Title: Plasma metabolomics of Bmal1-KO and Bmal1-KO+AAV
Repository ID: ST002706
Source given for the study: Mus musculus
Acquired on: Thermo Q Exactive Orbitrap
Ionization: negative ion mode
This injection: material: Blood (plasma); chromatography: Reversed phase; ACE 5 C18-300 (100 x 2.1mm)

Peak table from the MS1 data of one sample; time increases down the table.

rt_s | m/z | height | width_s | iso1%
580 | 214.145 | 2.2e5 | 3 | 13
580 | 243.077 | 1.0e5 | 3 | 16
580 | 269.102 | 1.4e5 | 3 | 16
581 | 190.928 | 5.8e5 | 2 | -
581 | 146.938 | 5.4e5 | 2 | -
581 | 160.842 | 1.9e5 | 2 | -
581 | 162.839 | 1.8e5 | 2 | -
581 | 180.899 | 1.1e5 | 1 | -
581 | 169.087 | 8.8e4 | 9 | 11
582 | 273.170 | 2.0e5 | 3 | 18
582 | 261.113 | 1.4e5 | 3 | 15
582 | 242.943 | 1.5e5 | 85 | -
582 | 170.871 | 1.0e5 | 2 | -
582 | 271.155 | 9.9e4 | 4 | 16
583 | 215.010 | 1.4e5 | 4 | 10
583 | 113.989 | 1.1e5 | 141 | -
583 | 395.243 | 2.2e5 | 3 | 23
583 | 249.074 | 1.7e5 | 3 | 12
583 | 295.080 | 9.7e4 | 3 | 13
584 | 183.102 | 1.8e5 | 3 | 11
584 | 275.095 | 1.4e5 | 3 | 15
584 | 189.113 | 2.4e5 | 5 | 11
584 | 186.113 | 3.7e5 | 3 | 11
584 | 160.040 | 2.4e5 | 3 | -
584 | 167.035 | 1.4e5 | 4 | 8
584 | 512.268 | 3.3e5 | 3 | 29
584 | 182.988 | 9.0e4 | 3 | -
584 | 236.096 | 8.7e4 | 3 | 11
585 | 157.087 | 2.2e5 | 8 | 9
585 | 240.033 | 8.6e4 | 3 | 13
585 | 155.108 | 8.9e4 | 4 | 9
586 | 319.049 | 1.0e5 | 3 | 17
586 | 185.118 | 9.7e4 | 5 | 12
586 | 173.118 | 1.3e5 | 5 | 11
586 | 263.005 | 1.3e5 | 3 | 10
586 | 335.171 | 1.8e5 | 3 | 16
586 | 203.032 | 1.1e5 | 3 | 11
587 | 199.097 | 7.1e5 | 4 | 11
587 | 189.017 | 2.5e5 | 3 | 8
587 | 243.123 | 9.8e4 | 3 | 14
587 | 221.080 | 9.1e4 | 5 | 12
588 | 329.103 | 1.1e5 | 3 | 19
589 | 337.038 | 1.4e5 | 3 | 18
590 | 266.101 | 2.4e5 | 3 | 13
590 | 273.170 | 2.2e5 | 3 | 16
590 | 237.113 | 9.7e4 | 4 | -
591 | 473.145 | 1.3e5 | 3 | 26
591 | 273.033 | 8.8e4 | 3 | 14
592 | 512.268 | 2.2e5 | 3 | 32
593 | 272.096 | 2.3e5 | 3 | 13
594 | 229.017 | 3.3e5 | 3 | 12
595 | 343.025 | 1.8e5 | 3 | 17
595 | 457.018 | 1.1e5 | 3 | 21
595 | 213.023 | 1.0e5 | 3 | 11
595 | 171.102 | 3.3e5 | 16 | 10
595 | 266.100 | 1.9e5 | 3 | 11
595 | 229.144 | 1.6e5 | 3 | 11
596 | 227.090 | 6.8e5 | 3 | 10
596 | 207.069 | 1.7e5 | 3 | 12
597 | 273.170 | 4.4e5 | 4 | 16
598 | 223.095 | 1.1e5 | 5 | -
598 | 158.978 | 4.1e5 | 112 | 14
598 | 155.071 | 8.6e4 | 7 | 12
598 | 259.097 | 2.3e5 | 3 | 16
599 | 242.139 | 9.4e4 | 3 | 14
599 | 269.175 | 1.9e5 | 3 | 16
599 | 909.462 | 9.3e4 | 3 | 82
600 | 257.175 | 1.7e5 | 3 | 16
600 | 251.128 | 1.0e5 | 13 | -
601 | 279.090 | 1.6e5 | 3 | 14
601 | 391.212 | 3.5e5 | 3 | 24
602 | 303.144 | 3.1e5 | 3 | 17
602 | 786.912 | 1.9e5 | 3 | 97
603 | 229.144 | 2.6e5 | 3 | 12
603 | 213.113 | 1.4e5 | 3 | 12
603 | 129.976 | 9.0e4 | 34 | -
603 | 288.091 | 8.7e4 | 3 | 17
603 | 245.012 | 2.0e5 | 3 | 11
603 | 185.118 | 1.8e5 | 4 | 12
604 | 223.095 | 2.3e5 | 3 | 13
604 | 309.101 | 7.0e5 | 3 | 14
604 | 303.127 | 3.1e5 | 3 | 18
604 | 736.388 | 2.1e5 | 3 | 82
604 | 225.113 | 1.1e5 | 3 | 15
605 | 174.056 | 1.7e5 | 2 | 13
605 | 248.960 | 2.7e5 | 83 | -
605 | 187.134 | 2.9e5 | 3 | 11
605 | 685.864 | 1.3e5 | 3 | 79
606 | 415.197 | 8.8e4 | 3 | 22
606 | 231.160 | 1.4e5 | 3 | 14
607 | 498.289 | 4.0e5 | 3 | 30
607 | 316.947 | 1.4e5 | 34 | -
607 | 234.077 | 9.8e4 | 3 | 13
607 | 383.199 | 1.4e5 | 3 | 27
607 | 185.082 | 1.3e5 | 4 | -
607 | 229.061 | 1.2e5 | 3 | 13
607 | 461.215 | 9.6e4 | 3 | 26
608 | 146.961 | 9.0e4 | 86 | -
608 | 377.069 | 6.4e5 | 3 | 20
608 | 213.113 | 2.2e5 | 3 | 12
608 | 151.040 | 9.5e4 | 4 | -
609 | 349.002 | 2.0e5 | 3 | 21
609 | 290.143 | 1.2e5 | 3 | 16
610 | 373.150 | 9.1e4 | 2 | 15
610 | 347.124 | 7.6e5 | 4 | 20
610 | 226.027 | 3.0e5 | 3 | 7
610 | 253.062 | 1.3e5 | 3 | 14
611 | 227.129 | 8.8e4 | 3 | -
611 | 155.107 | 3.3e5 | 3 | 10
611 | 199.097 | 2.3e5 | 3 | -
611 | 469.126 | 1.8e5 | 1 | 26
611 | 271.007 | 1.8e5 | 2 | -
611 | 373.128 | 1.6e5 | 2 | 26
611 | 391.212 | 9.6e4 | 2 | 38
611 | 373.075 | 9.1e4 | 2 | -
611 | 199.008 | 2.0e5 | 2 | -
612 | 277.024 | 7.1e5 | 2 | 10
612 | 90.027 | 8.9e4 | 9 | -
612 | 75.008 | 1.4e5 | 44 | -
612 | 608.195 | 1.2e5 | 1 | -
612 | 255.159 | 1.5e5 | 2 | -
612 | 512.143 | 1.4e5 | 2 | -
612 | 443.151 | 1.2e5 | 1 | -
612 | 239.092 | 1.0e5 | 2 | -
612 | 747.265 | 1.0e5 | 1 | -
612 | 203.129 | 8.6e4 | 3 | -
612 | 422.175 | 3.2e5 | 2 | 15
613 | 206.352 | 2.7e5 | 1 | -
613 | 280.605 | 1.2e5 | 2 | -
613 | 92.006 | 9.3e4 | 16 | -
613 | 205.736 | 2.5e5 | 1 | -
613 | 645.196 | 1.2e5 | 2 | -
613 | 376.106 | 1.1e5 | 4 | -
613 | 886.334 | 7.7e5 | 2 | 51
613 | 599.200 | 7.1e5 | 2 | 34
613 | 316.095 | 4.3e5 | 3 | 23
613 | 326.124 | 1.7e5 | 2 | -
613 | 228.160 | 1.5e5 | 3 | -
613 | 880.317 | 1.4e5 | 1 | -
613 | 394.098 | 1.3e5 | 3 | -
613 | 245.055 | 9.5e4 | 1 | -
613 | 902.307 | 9.5e4 | 2 | -
613 | 213.113 | 2.1e5 | 4 | -
614 | 365.097 | 2.1e5 | 3 | -
614 | 206.355 | 1.5e5 | 1 | -
614 | 318.092 | 1.4e5 | 2 | -
614 | 364.162 | 1.1e5 | 1 | -
614 | 364.080 | 2.2e5 | 4 | -
614 | 209.052 | 1.9e5 | 3 | -
614 | 98.995 | 1.0e5 | 2 | -
614 | 410.076 | 2.9e5 | 4 | -
614 | 651.214 | 1.4e5 | 4 | -
615 | 201.149 | 2.7e5 | 2 | 22
615 | 350.111 | 1.6e5 | 4 | -
615 | 253.107 | 1.1e5 | 3 | -
615 | 416.093 | 6.1e5 | 3 | 19
615 | 229.144 | 3.5e5 | 3 | 15
615 | 338.077 | 2.7e5 | 4 | 17
615 | 301.063 | 3.9e5 | 2 | 17
615 | 304.081 | 3.1e5 | 2 | -
615 | 347.243 | 1.2e5 | 2 | -
615 | 484.081 | 1.1e5 | 2 | -
615 | 481.255 | 9.0e4 | 1 | -
615 | 226.027 | 3.1e5 | 6 | -
616 | 277.024 | 4.5e5 | 4 | 10
616 | 253.063 | 2.1e5 | 4 | 11
616 | 337.156 | 1.9e5 | 2 | 19
616 | 387.117 | 1.0e5 | 2 | 21
616 | 290.143 | 9.0e4 | 3 | -
616 | 241.105 | 4.1e5 | 3 | 12
616 | 211.097 | 2.7e5 | 3 | 12
616 | 167.107 | 1.2e5 | 2 | 13
616 | 144.045 | 1.2e5 | 12 | -
616 | 199.008 | 1.0e5 | 6 | -
616 | 268.116 | 2.3e5 | 3 | 10
617 | 421.186 | 1.7e5 | 3 | 28
618 | 273.170 | 1.3e5 | 3 | 16
619 | 209.085 | 1.5e5 | 3 | 9
619 | 233.121 | 9.9e4 | 3 | 15
619 | 211.134 | 3.2e5 | 3 | 13
620 | 198.113 | 1.2e5 | 3 | 11
620 | 201.113 | 1.0e5 | 5 | -
620 | 393.228 | 9.1e4 | 3 | 26
620 | 253.050 | 6.1e5 | 3 | 16
620 | 257.139 | 9.2e4 | 3 | -
621 | 277.111 | 2.3e5 | 3 | 16
621 | 209.045 | 1.0e5 | 4 | 12
622 | 213.113 | 2.2e5 | 3 | 12
622 | 395.243 | 1.0e5 | 4 | 27
623 | 249.022 | 2.7e5 | 3 | 16
623 | 308.005 | 2.3e5 | 3 | 15
624 | 239.092 | 3.4e5 | 4 | 13
624 | 361.202 | 9.0e4 | 3 | 21
625 | 186.980 | 1.5e5 | 5 | 8
628 | 227.090 | 1.7e5 | 3 | -
629 | 251.095 | 2.7e5 | 3 | 13
630 | 203.129 | 1.6e5 | 3 | 11
631 | 169.087 | 1.2e5 | 4 | -
631 | 251.128 | 6.4e5 | 7 | 15
631 | 138.019 | 1.5e5 | 5 | 6
631 | 319.116 | 2.5e5 | 8 | 17
631 | 326.106 | 2.0e5 | 3 | 15
632 | 185.118 | 2.1e5 | 3 | 11
632 | 186.056 | 2.4e5 | 3 | 15
632 | 225.113 | 1.4e5 | 9 | 15
634 | 187.134 | 1.8e5 | 3 | 11
634 | 200.129 | 5.1e5 | 3 | 12
635 | 222.113 | 1.6e5 | 3 | 15
635 | 313.165 | 1.1e5 | 4 | 20
636 | 497.348 | 4.8e5 | 3 | 32
636 | 257.175 | 1.1e5 | 3 | 18
636 | 367.139 | 1.1e5 | 3 | 21
636 | 201.113 | 1.4e5 | 8 | 11
637 | 180.973 | 3.4e5 | 50 | -
637 | 102.956 | 1.7e5 | 50 | -
637 | 309.101 | 1.1e5 | 4 | 15
637 | 271.155 | 1.1e5 | 5 | 15
638 | 263.059 | 2.8e5 | 4 | 12
638 | 244.155 | 1.1e5 | 3 | 14
638 | 339.977 | 1.0e5 | 3 | 17
638 | 211.097 | 2.3e5 | 3 | 11
638 | 145.050 | 1.1e5 | 5 | 7
638 | 237.110 | 1.9e5 | 3 | 14
639 | 242.943 | 1.5e5 | 80 | -
641 | 222.113 | 2.2e5 | 3 | 14
641 | 227.129 | 2.4e5 | 11 | 14
642 | 229.144 | 5.3e5 | 3 | 14
642 | 201.149 | 1.5e5 | 5 | 15
642 | 498.289 | 1.4e5 | 8 | 27
642 | 209.085 | 7.3e5 | 3 | 8
643 | 329.233 | 3.0e5 | 4 | 23
643 | 287.222 | 9.5e4 | 3 | 19
643 | 363.217 | 2.8e5 | 3 | 24
643 | 151.040 | 9.8e4 | 4 | -
643 | 369.155 | 1.4e5 | 3 | 21
644 | 171.102 | 3.0e5 | 4 | 10
644 | 224.129 | 1.7e5 | 4 | 12
644 | 310.163 | 1.8e5 | 3 | 18
645 | 130.066 | 2.5e5 | 3 | -
645 | 202.051 | 1.2e5 | 3 | 16
645 | 168.030 | 1.1e5 | 7 | -
645 | 188.071 | 1.3e5 | 2 | 14
646 | 256.059 | 1.7e5 | 3 | 14
646 | 324.046 | 1.3e5 | 3 | 17
646 | 241.106 | 1.1e5 | 4 | 12
646 | 173.118 | 7.1e5 | 4 | 11
646 | 181.087 | 1.3e5 | 4 | -
646 | 157.012 | 3.0e5 | 50 | -
646 | 389.196 | 1.6e5 | 3 | 27
647 | 325.163 | 8.9e4 | 3 | 18
647 | 453.285 | 3.7e5 | 3 | 28
648 | 183.102 | 3.0e5 | 3 | 12
648 | 216.066 | 8.8e4 | 3 | 16
648 | 185.118 | 2.3e5 | 7 | 11
648 | 345.155 | 1.6e5 | 3 | 18
648 | 291.044 | 1.7e5 | 3 | 15
649 | 498.289 | 4.1e5 | 3 | 30
649 | 158.978 | 4.4e5 | 81 | -
649 | 222.113 | 1.9e5 | 3 | 11
649 | 263.128 | 9.6e4 | 3 | 15
649 | 375.184 | 1.7e5 | 4 | 20
649 | 225.074 | 1.0e5 | 5 | -
650 | 225.149 | 3.4e5 | 3 | 13
650 | 381.183 | 6.4e5 | 3 | 24
650 | 435.238 | 1.3e5 | 3 | 30
651 | 267.087 | 2.9e5 | 3 | 15
651 | 459.200 | 1.9e5 | 3 | 24
651 | 333.061 | 1.1e5 | 3 | 20
651 | 408.202 | 8.6e4 | 3 | 24
651 | 113.989 | 1.1e5 | 81 | -
651 | 224.129 | 1.5e5 | 3 | 14
652 | 169.087 | 1.3e5 | 5 | 12
652 | 271.155 | 9.9e4 | 4 | 14
652 | 335.124 | 2.8e5 | 3 | 20
653 | 244.043 | 1.5e5 | 3 | 17
653 | 237.113 | 8.6e4 | 3 | 8
655 | 330.138 | 2.5e5 | 3 | 19
655 | 227.129 | 2.2e5 | 3 | 13
656 | 328.122 | 6.5e5 | 3 | 17
656 | 453.285 | 1.2e5 | 3 | 29
656 | 199.079 | 8.8e4 | 3 | -
656 | 198.059 | 2.7e5 | 3 | 9
657 | 246.116 | 2.7e5 | 3 | 13
657 | 290.101 | 1.8e5 | 3 | 14
658 | 248.960 | 2.7e5 | 50 | -
658 | 239.129 | 9.1e4 | 4 | 15
658 | 346.170 | 2.2e5 | 3 | 19
658 | 345.155 | 2.5e5 | 3 | -
659 | 223.098 | 1.3e5 | 3 | 12
659 | 209.082 | 9.6e4 | 3 | 11
659 | 431.207 | 2.8e5 | 3 | 26
660 | 369.155 | 1.6e5 | 3 | 18
660 | 215.128 | 1.1e5 | 4 | 14
660 | 165.055 | 1.4e5 | 3 | 11
660 | 169.123 | 1.2e5 | 3 | 10
660 | 213.113 | 9.4e4 | 3 | -
661 | 775.679 | 1.0e5 | 3 | 16
661 | 226.145 | 2.5e5 | 3 | 14
661 | 316.947 | 1.5e5 | 49 | -
661 | 129.976 | 1.1e5 | 47 | -
663 | 214.145 | 1.3e5 | 3 | 11
663 | 229.144 | 3.9e5 | 3 | 10
664 | 225.113 | 9.0e4 | 3 | 14
665 | 277.074 | 1.0e5 | 4 | 18
665 | 369.154 | 2.1e5 | 2 | 17
665 | 271.155 | 8.9e4 | 6 | 14
666 | 366.114 | 7.1e5 | 4 | -
666 | 315.117 | 3.3e5 | 4 | 13
666 | 434.101 | 1.7e5 | 4 | 18
666 | 461.286 | 3.8e5 | 2 | 24
666 | 288.098 | 3.2e5 | 3 | 13
666 | 157.064 | 1.7e5 | 3 | -
666 | 551.255 | 1.5e5 | 2 | -
666 | 314.183 | 1.2e5 | 3 | 16
666 | 314.100 | 1.1e5 | 3 | -
666 | 736.397 | 9.5e4 | 2 | 40
666 | 156.267 | 8.8e4 | 1 | -
666 | 453.285 | 4.8e5 | 3 | 32
666 | 326.127 | 1.5e5 | 3 | 19
666 | 84.081 | 1.2e5 | 2 | -
666 | 342.153 | 1.8e5 | 4 | 22
666 | 407.279 | 8.9e4 | 3 | 31
666 | 367.117 | 1.1e5 | 4 | 18
667 | 360.097 | 1.8e5 | 3 | -
668 | 255.121 | 2.2e5 | 3 | 14
668 | 185.118 | 1.7e5 | 4 | 13
668 | 297.047 | 1.8e5 | 3 | 22
668 | 163.040 | 1.5e5 | 7 | 11
670 | 624.312 | 1.3e5 | 3 | 29
670 | 412.141 | 1.2e5 | 3 | 21
670 | 285.207 | 1.1e5 | 3 | 17
670 | 207.102 | 1.4e5 | 3 | 11
671 | 251.126 | 2.3e5 | 3 | 14
671 | 203.129 | 2.1e5 | 3 | 12
671 | 301.121 | 1.8e5 | 8 | -
671 | 269.140 | 8.7e4 | 3 | 19
673 | 533.311 | 2.9e5 | 3 | 32
673 | 257.175 | 2.4e5 | 3 | 14
674 | 321.147 | 2.3e5 | 8 | 16
675 | 262.144 | 1.3e5 | 3 | 19
675 | 359.189 | 5.7e5 | 4 | 21
675 | 238.108 | 1.7e5 | 3 | 12
675 | 403.046 | 8.6e4 | 3 | 22
676 | 580.325 | 2.6e5 | 3 | 29
676 | 397.220 | 9.3e4 | 3 | 20
676 | 173.118 | 3.7e5 | 6 | 10
677 | 215.165 | 3.7e5 | 3 | 14
677 | 241.144 | 1.3e5 | 4 | 16
677 | 201.149 | 9.5e4 | 3 | 11
678 | 226.145 | 1.5e5 | 6 | 14
678 | 316.947 | 1.6e5 | 27 | -
679 | 393.228 | 2.6e5 | 3 | 23
680 | 407.279 | 2.2e5 | 3 | 24
680 | 453.285 | 1.4e5 | 3 | 35
680 | 247.058 | 5.9e5 | 3 | 13
680 | 307.130 | 2.4e5 | 3 | 19
680 | 180.079 | 2.0e5 | 4 | -
680 | 269.045 | 1.8e5 | 3 | 18
680 | 190.051 | 1.4e5 | 3 | 13
680 | 181.087 | 1.2e5 | 4 | 13
680 | 264.049 | 1.3e5 | 4 | 11
681 | 342.137 | 2.0e5 | 3 | 18
682 | 325.165 | 1.2e5 | 3 | 21
683 | 240.059 | 1.5e5 | 3 | -
683 | 223.028 | 1.1e5 | 3 | -
683 | 241.056 | 9.5e4 | 3 | 13
683 | 288.145 | 2.9e5 | 3 | 14
683 | 214.072 | 1.8e5 | 3 | 10
684 | 270.171 | 2.9e5 | 3 | 16
684 | 253.105 | 1.4e5 | 3 | 13
684 | 211.134 | 1.3e5 | 3 | 14
685 | 199.134 | 1.3e5 | 8 | 14
685 | 169.087 | 1.3e5 | 4 | 10
685 | 243.102 | 1.7e5 | 3 | 17
686 | 283.155 | 1.1e5 | 3 | 16
686 | 393.167 | 1.5e5 | 3 | 22
688 | 253.144 | 1.6e5 | 4 | 16
688 | 190.928 | 8.9e4 | 80 | -
688 | 165.092 | 4.1e5 | 3 | 11
688 | 227.129 | 8.6e4 | 16 | 13
688 | 129.976 | 1.1e5 | 28 | -
689 | 294.132 | 1.4e5 | 3 | 13
690 | 288.145 | 2.1e5 | 3 | 16
690 | 214.072 | 2.1e5 | 3 | 12
690 | 171.066 | 1.5e5 | 3 | 8
690 | 237.113 | 3.9e5 | 3 | 15
690 | 199.097 | 8.8e4 | 5 | -
690 | 255.160 | 1.0e5 | 7 | -
691 | 255.121 | 4.1e5 | 3 | 12
692 | 228.160 | 8.7e4 | 3 | 14
692 | 251.092 | 1.0e5 | 3 | 14
692 | 256.939 | 4.0e5 | 3 | 8
692 | 144.961 | 2.6e5 | 3 | 6
692 | 192.945 | 1.9e5 | 3 | 9
692 | 451.270 | 1.4e5 | 3 | 30
693 | 250.144 | 4.9e5 | 3 | 16
693 | 301.120 | 1.4e5 | 13 | 17
693 | 580.324 | 1.0e5 | 4 | 27
694 | 146.938 | 9.1e4 | 80 | -
695 | 468.086 | 1.5e5 | 1 | -
